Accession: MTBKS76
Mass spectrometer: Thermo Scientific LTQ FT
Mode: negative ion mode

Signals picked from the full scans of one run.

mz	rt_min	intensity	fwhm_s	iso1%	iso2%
653.341	37.41	1.7e4	10	30	-
763.064	37.41	1.7e4	19	-	-
1146.536	37.41	1.2e4	9	53	-
577.075	37.41	1.0e4	23	41	-
890.210	37.41	9.2e3	15	43	-
757.200	37.41	8.6e3	12	-	-
1068.520	37.41	6.8e3	6	-	-
647.294	37.41	6.0e3	13	-	-
565.096	37.41	4.8e3	12	-	-
829.056	37.41	4.7e3	12	-	-
593.132	37.44	1.4e4	12	31	-
1229.358	37.44	5.4e3	9	-	-
907.289	37.46	1.1e4	14	45	-
599.042	37.46	9.9e3	19	-	-
609.087	37.46	8.1e3	16	-	-
499.087	37.46	6.1e3	9	-	-
293.043	37.46	5.8e3	20	-	-
631.130	37.46	4.7e3	10	-	-
951.223	37.48	3.6e4	10	64	-
761.068	37.48	2.9e4	20	-	-
649.074	37.48	2.4e4	20	39	-
717.061	37.48	1.0e4	17	-	-
541.097	37.51	3.7e4	15	24	-
759.216	37.51	3.5e4	11	40	-
865.222	37.51	3.1e4	8	46	-
555.092	37.51	2.6e4	19	19	28
581.037	37.51	2.2e4	18	19	37
1101.161	37.51	1.3e4	9	-	-
1320.849	37.51	1.1e4	13	126	-
719.315	37.51	1.0e4	11	-	-
543.113	37.51	1.0e4	14	-	-
1039.740	37.51	8.8e3	8	-	-
1083.200	37.51	7.9e3	12	-	-
1133.516	37.51	7.2e3	17	71	-
1007.731	37.53	1.6e4	5	-	-
1015.162	37.53	1.2e4	12	-	-
497.107	37.53	1.2e4	18	-	-
601.039	37.53	1.1e4	20	-	-
603.066	37.53	9.2e3	19	-	-
619.041	37.53	7.4e3	16	-	-
618.031	37.53	6.7e3	14	-	-
1320.181	37.53	5.8e3	9	-	-
736.176	37.55	3.9e4	11	64	-
996.239	37.55	3.8e4	9	108	-
1213.304	37.55	1.3e4	8	152	-
975.221	37.57	4.5e4	12	44	-
964.227	37.57	1.4e4	8	102	-
883.383	37.57	1.0e4	11	-	-
542.045	37.57	7.7e3	15	-	-
1170.303	37.59	3.1e4	9	120	-
513.041	37.59	1.6e4	11	-	-
313.072	37.59	1.5e4	15	-	-
675.066	37.59	1.3e4	10	-	-
1138.794	37.59	1.1e4	5	-	-
693.176	37.62	3.0e4	9	83	-
1127.300	37.62	2.5e4	8	95	-
491.120	37.62	1.6e4	11	-	-
903.215	37.64	3.2e4	8	38	43
1301.364	37.64	3.2e4	8	95	43
721.072	37.64	2.7e4	15	43	45
1087.209	37.64	2.6e4	8	50	72
935.225	37.64	2.3e4	8	59	-
615.095	37.64	2.2e4	11	-	-
1084.301	37.64	2.1e4	7	113	-
981.231	37.64	2.0e4	7	-	-
921.733	37.64	2.0e4	8	-	-
878.229	37.64	1.8e4	6	76	-
563.072	37.64	1.7e4	7	-	-
515.038	37.64	1.4e4	16	-	-
677.064	37.64	1.1e4	8	-	-
295.062	37.64	7.7e3	6	-	-
541.042	37.66	3.2e4	14	-	-
609.078	37.66	2.7e4	10	-	-
657.077	37.66	2.6e4	14	30	-
523.147	37.66	2.2e4	14	-	-
889.219	37.66	1.9e4	8	-	-
471.088	37.66	1.8e4	14	-	-
543.040	37.66	1.7e4	8	-	-
983.250	37.66	1.1e4	7	-	-
537.079	37.66	9.0e3	10	-	-
537.220	37.69	2.1e4	11	-	-
1209.949	37.69	2.0e4	6	-	-
569.090	37.69	1.2e4	8	-	-
579.046	37.69	8.5e3	7	-	-
436.134	37.69	8.0e3	14	-	-
949.888	37.71	1.2e4	6	-	-
1079.660	37.76	1.5e4	9	-	-
1147.701	37.76	1.5e4	30	-	-
1100.529	37.76	1.4e4	12	-	-
609.127	37.76	1.1e4	9	-	-
835.307	37.76	1.1e4	13	-	-
1215.528	37.79	3.2e4	14	40	-
1381.654	37.79	3.1e4	13	49	-
1307.104	37.79	2.8e4	7	97	-
1064.218	37.79	2.5e4	9	-	-
1095.538	37.79	2.4e4	12	52	-
1178.477	37.79	1.9e4	10	-	-
1120.561	37.79	1.4e4	9	-	-
1078.299	37.79	1.0e4	7	306	-
1078.325	37.79	1.0e4	10	178	-
1079.379	37.79	9.7e3	6	-	-
1078.243	37.79	6.6e3	7	-	-
1162.510	37.81	3.4e4	12	64	-
1130.514	37.81	2.2e4	10	56	-
1078.762	37.81	1.3e4	6	-	-
1177.470	37.81	9.0e3	9	-	-
1079.689	37.81	8.8e3	7	-	-
521.131	37.81	8.0e3	18	-	-
1079.407	37.81	7.7e3	10	-	-
1320.502	37.86	2.4e4	12	58	72
1190.570	37.86	9.8e3	4	-	-
1121.564	37.86	6.4e3	7	-	-
735.347	37.88	1.1e4	9	-	-
757.201	37.90	1.1e4	10	-	-
655.357	37.90	6.4e3	10	-	-
739.087	37.90	5.3e3	10	-	-
445.078	37.94	3.0e4	12	24	-
1146.696	37.94	2.7e4	34	-	-
791.244	37.94	2.6e4	10	33	-
691.264	37.94	1.2e4	12	-	-
707.260	37.94	7.4e3	9	-	-
868.227	37.94	4.8e3	7	-	-
1344.192	37.97	1.1e4	17	123	-
685.346	37.97	4.8e3	6	-	-
691.321	38.00	3.4e4	11	34	7
301.072	38.00	2.1e4	15	19	-
617.114	38.00	2.1e4	15	31	-
837.381	38.00	1.0e4	10	42	-
571.109	38.00	9.7e3	14	-	-
561.218	38.00	8.8e3	11	-	-
667.195	38.00	7.0e3	10	-	-
585.104	38.00	5.8e3	8	-	-
898.239	38.00	5.3e3	12	-	-
769.098	38.03	1.1e4	16	39	65
883.386	38.03	8.2e3	15	40	-
1359.862	38.03	5.4e3	12	45	-
1359.526	38.06	5.6e3	21	-	-
635.330	38.06	4.8e3	16	-	-
725.326	38.06	4.7e3	14	-	-
795.239	38.09	2.9e4	12	42	-
595.148	38.09	1.2e4	14	36	-
767.814	38.09	1.2e4	10	81	-
969.387	38.09	6.6e3	16	50	-
1345.526	38.09	6.1e3	16	-	-
563.236	38.09	4.9e3	12	-	-
463.126	38.13	2.3e4	16	21	-
509.131	38.13	1.6e4	18	24	-
790.817	38.13	8.4e3	10	107	-
775.286	38.13	5.0e3	12	-	-
951.319	38.17	1.4e4	12	45	-
726.333	38.17	1.1e4	12	57	-
681.170	38.17	1.0e4	12	38	-
1218.525	38.17	5.4e3	18	61	-
721.332	38.20	2.1e4	11	34	-
689.305	38.20	1.1e4	12	35	-
997.455	38.20	9.4e3	12	43	-
735.254	38.20	8.4e3	16	30	-
1354.512	38.23	2.9e4	10	74	87
1170.516	38.23	1.8e4	13	73	48
1134.539	38.23	1.7e4	11	43	-
1316.523	38.23	7.5e3	9	-	-
1224.573	38.23	7.1e3	9	62	-
1216.466	38.23	6.8e3	9	40	-
1310.506	38.23	5.8e3	7	-	-
739.343	38.26	2.8e4	13	33	-
629.297	38.26	1.2e4	11	-	-
537.221	38.26	7.2e3	23	-	-
701.306	38.29	3.6e4	17	34	7
615.305	38.29	7.6e3	11	-	-
657.315	38.29	6.8e3	15	41	-
661.310	38.32	2.4e4	13	35	-
207.060	38.32	7.3e3	93	-	-
955.213	38.35	2.4e4	11	33	-
933.178	38.35	1.2e4	13	38	55
905.178	38.35	1.1e4	11	-	-
929.216	38.35	8.3e3	13	47	49
825.183	38.35	7.6e3	13	57	-
887.174	38.35	7.6e3	9	-	-
924.169	38.35	5.7e3	7	68	-
1023.197	38.35	5.0e3	7	-	-
891.298	38.35	4.8e3	11	-	-
1174.365	38.38	1.5e4	13	62	25
1007.233	38.38	1.4e4	11	49	-
907.176	38.38	1.2e4	11	33	-
160.957	38.38	9.2e3	140	-	-
1113.211	38.38	8.8e3	11	67	61
162.954	38.38	6.4e3	279	-	-
1001.213	38.38	6.3e3	11	69	-
398.126	38.38	6.3e3	9	-	-
888.247	38.38	5.8e3	11	-	-
823.237	38.38	5.4e3	11	46	-
1229.626	38.41	8.3e3	10	-	-
1275.631	38.41	6.2e3	10	-	-
635.331	38.45	1.8e4	11	30	-
975.321	38.45	8.2e3	11	-	-
631.072	38.45	6.0e3	10	-	-
937.246	38.45	4.9e3	13	-	-
1125.540	38.48	1.0e4	11	54	-
1331.656	38.48	7.1e3	9	-	-
1377.666	38.48	5.5e3	6	-	-
1055.308	38.48	5.4e3	8	49	-
923.288	38.51	2.5e4	12	47	19
645.279	38.51	8.4e3	14	36	-
947.288	38.51	8.1e3	12	-	-
264.968	38.51	5.6e3	129	-	-
676.185	38.54	2.7e4	12	60	-
721.332	38.54	2.5e4	14	37	-
1048.540	38.54	1.4e4	10	58	-
340.120	38.54	5.6e3	10	-	-
855.270	38.57	6.7e3	12	41	-
883.387	38.57	6.5e3	14	44	-
707.244	38.57	4.8e3	12	-	-
519.116	38.61	3.5e4	16	25	-
549.127	38.61	2.5e4	18	26	4
659.306	38.61	1.8e4	13	60	-
475.126	38.61	1.1e4	14	20	-
1273.616	38.61	1.0e4	13	52	-
1227.611	38.61	7.7e3	13	71	-
724.320	38.61	4.7e3	9	68	-
1039.468	38.68	3.7e4	11	52	16
661.311	38.75	1.5e4	14	30	-
695.223	38.75	5.8e3	14	30	-
615.305	38.75	4.9e3	10	-	-
549.193	38.78	2.1e4	16	29	3
1092.567	38.78	1.1e4	10	55	20
897.213	38.78	5.1e3	10	50	-
271.062	38.78	4.7e3	29	-	-
943.219	38.81	1.2e4	10	45	-
863.361	38.81	8.8e3	10	42	-
793.261	38.81	7.3e3	14	40	-
1049.196	38.81	7.1e3	10	49	60
1243.608	38.81	6.4e3	10	65	-
865.201	38.81	5.1e3	12	-	-
493.231	38.84	6.6e3	11	-	-
218.962	38.88	3.2e4	113	-	-
969.389	38.92	1.3e4	14	46	19
894.350	38.96	8.9e3	14	103	-
621.279	38.96	5.4e3	14	-	-
947.289	39.00	2.1e4	14	48	16
675.270	39.00	1.5e4	14	42	-
576.175	39.00	1.4e4	14	28	-
691.265	39.00	9.9e3	14	35	-
919.294	39.00	8.4e3	14	51	-
751.250	39.08	7.9e3	14	52	-
881.408	39.08	5.7e3	11	-	-
675.255	39.11	8.4e3	11	-	-
855.271	39.15	1.7e4	13	43	16
1255.573	39.15	1.0e4	13	75	-
839.267	39.15	8.4e3	18	42	-
1090.553	39.19	8.2e3	13	69	-
680.329	39.19	7.6e3	11	52	-
287.057	39.19	7.5e3	20	17	-
597.163	39.22	2.8e4	15	38	7
799.305	39.22	1.4e4	13	36	-
733.332	39.22	1.1e4	13	36	-
1257.585	39.26	2.0e4	12	63	29
679.131	39.26	1.4e4	15	31	-
633.125	39.26	8.2e3	12	34	-
725.137	39.26	7.5e3	12	-	-
831.114	39.26	6.5e3	12	40	68
603.174	39.26	6.0e3	17	28	-
647.120	39.26	5.6e3	17	-	-
673.065	39.26	4.8e3	12	-	-
757.202	39.29	1.0e4	15	38	-
651.289	39.29	8.6e3	10	59	-
919.235	39.33	1.5e4	13	43	19
660.313	39.33	7.5e3	10	61	-
695.186	39.36	2.9e4	13	33	-
519.116	39.40	4.1e4	15	25	5
475.126	39.40	1.1e4	15	-	-
499.126	39.40	5.2e3	17	-	-
825.343	39.43	1.5e4	15	40	9
949.245	39.43	7.2e3	13	-	-
741.357	39.43	7.0e3	13	35	-
587.104	39.43	5.5e3	15	-	-
1125.538	39.43	5.5e3	11	50	-
809.254	39.47	1.3e4	10	44	-
855.261	39.47	9.6e3	10	36	-
905.275	39.47	5.5e3	13	48	-
459.094	39.51	2.5e4	17	25	-
605.190	39.51	1.7e4	17	32	-
735.347	39.51	1.3e4	12	33	-
283.061	39.51	1.0e4	17	17	-
733.295	39.51	1.0e4	15	35	-
629.296	39.54	1.0e4	10	21	-
677.120	39.54	1.0e4	14	29	-
647.294	39.54	6.4e3	21	31	-
827.207	39.57	2.2e4	12	40	18
1301.168	39.57	7.1e3	10	197	-
668.187	39.57	6.6e3	12	62	-
771.346	39.57	4.9e3	12	-	-
633.124	39.60	1.0e4	14	33	-
960.253	39.60	4.8e3	14	46	-
679.130	39.64	1.3e4	14	31	-
725.136	39.64	1.1e4	14	34	-
831.113	39.64	1.0e4	17	38	66
647.119	39.64	9.0e3	14	29	24
485.110	39.64	5.1e3	13	-	-
787.415	39.67	2.7e4	13	42	11
725.232	39.67	1.5e4	15	39	8
755.243	39.67	8.0e3	15	44	-
707.296	39.67	7.4e3	15	40	-
721.331	39.71	2.1e4	32	37	-
1150.574	39.71	7.6e3	9	50	-
805.317	39.71	5.5e3	11	30	-
1271.561	39.75	6.3e3	11	71	-
691.321	39.78	1.1e4	13	36	-
676.152	39.78	7.6e3	11	45	-
545.132	39.78	6.8e3	16	31	-
739.343	39.86	1.5e4	14	39	-
687.282	39.86	1.3e4	12	62	-
523.241	39.90	1.7e4	14	22	-
634.304	39.90	1.0e4	39	28	-
477.236	39.90	5.3e3	10	-	-
500.116	39.90	4.7e3	14	59	-
639.174	40.02	1.2e4	16	34	-
969.387	40.02	8.5e3	16	51	14
798.222	40.09	7.4e3	13	30	-
517.098	40.13	1.8e4	13	25	-
669.081	40.13	9.8e3	13	29	70
286.049	40.13	4.8e3	13	-	-
967.518	40.16	5.7e3	17	45	-
593.132	40.20	2.1e4	12	29	-
1160.554	40.20	1.4e4	12	61	20
1266.532	40.20	6.5e3	10	63	82
745.201	40.23	7.1e3	12	36	-
1082.538	40.23	5.8e3	12	66	-
1028.351	40.23	5.1e3	12	42	24
971.325	40.26	3.6e4	12	48	16
537.293	40.26	2.0e4	14	31	-
879.262	40.26	8.0e3	12	45	-
757.201	40.26	5.1e3	17	-	-
331.177	40.29	1.5e4	12	16	-
220.959	40.33	2.2e4	677	-	-
907.292	40.33	5.6e3	11	39	-
807.333	40.36	1.5e4	13	40	-
871.234	40.36	7.4e3	13	48	-
691.321	40.36	5.2e3	13	-	-
769.292	40.39	6.7e3	12	-	-
657.315	40.42	8.0e3	14	44	-
739.086	40.45	2.7e4	15	36	61
868.227	40.45	1.9e4	14	49	-
761.068	40.45	1.8e4	14	31	58
655.091	40.45	1.4e4	15	29	-
577.074	40.45	9.4e3	12	-	-
581.037	40.45	9.3e3	14	-	-
890.209	40.45	7.8e3	12	-	-
1252.565	40.45	7.8e3	10	73	-
641.189	40.45	7.4e3	25	-	-
497.107	40.45	5.3e3	15	-	-
541.097	40.47	3.7e4	14	27	-
1039.240	40.47	3.1e4	12	48	19
271.061	40.47	3.0e4	15	16	-
821.347	40.47	1.7e4	11	37	-
553.136	40.47	1.4e4	13	28	-
603.067	40.47	1.0e4	16	27	-
609.086	40.47	7.9e3	12	-	-
160.957	40.47	7.7e3	52	-	-
1061.223	40.47	6.7e3	8	63	-
827.357	40.47	6.6e3	8	-	-
555.091	40.47	5.2e3	12	-	-
741.226	40.47	5.0e3	11	-	-
821.253	40.50	6.7e3	13	39	-
1029.225	40.53	3.1e4	10	46	79
877.242	40.53	2.4e4	10	34	-
845.231	40.53	2.2e4	10	44	38
939.213	40.53	8.4e3	8	36	-
1158.365	40.53	7.9e3	10	68	-
991.234	40.53	5.1e3	8	-	-
917.183	40.53	4.8e3	8	-	-
967.517	40.55	1.9e4	14	43	17
839.264	40.55	6.6e3	11	-	-
829.262	40.55	5.9e3	13	41	-
595.148	40.55	5.1e3	17	-	-
499.256	40.58	1.4e4	14	26	-
677.193	40.58	6.1e3	12	57	-
605.190	40.61	2.0e4	17	33	-
453.250	40.61	6.2e3	11	-	-
702.242	40.64	6.1e3	34	-	-
777.322	40.68	1.8e4	13	37	12
578.279	40.71	1.4e4	11	63	-
1111.563	40.71	6.7e3	13	68	-
931.293	40.71	4.8e3	11	39	-
825.345	40.75	9.3e3	14	35	-
531.182	40.75	5.6e3	14	-	-
725.234	40.79	5.0e3	14	22	-
600.175	40.83	8.5e3	14	34	-
751.250	40.83	6.7e3	14	30	-
533.078	40.87	5.7e3	14	-	-
1337.389	40.91	4.8e3	24	78	40
668.188	40.95	3.5e4	24	73	-
679.131	40.95	1.1e4	14	36	-
921.252	40.95	6.1e3	24	50	-
623.147	40.98	1.3e4	14	34	-
498.052	40.98	5.7e3	16	30	-
739.344	41.10	8.4e3	17	32	-
491.288	41.10	6.4e3	12	26	-
775.251	41.14	4.4e4	12	41	10
475.126	41.14	7.7e3	17	-	-
519.116	41.18	2.3e4	15	27	-
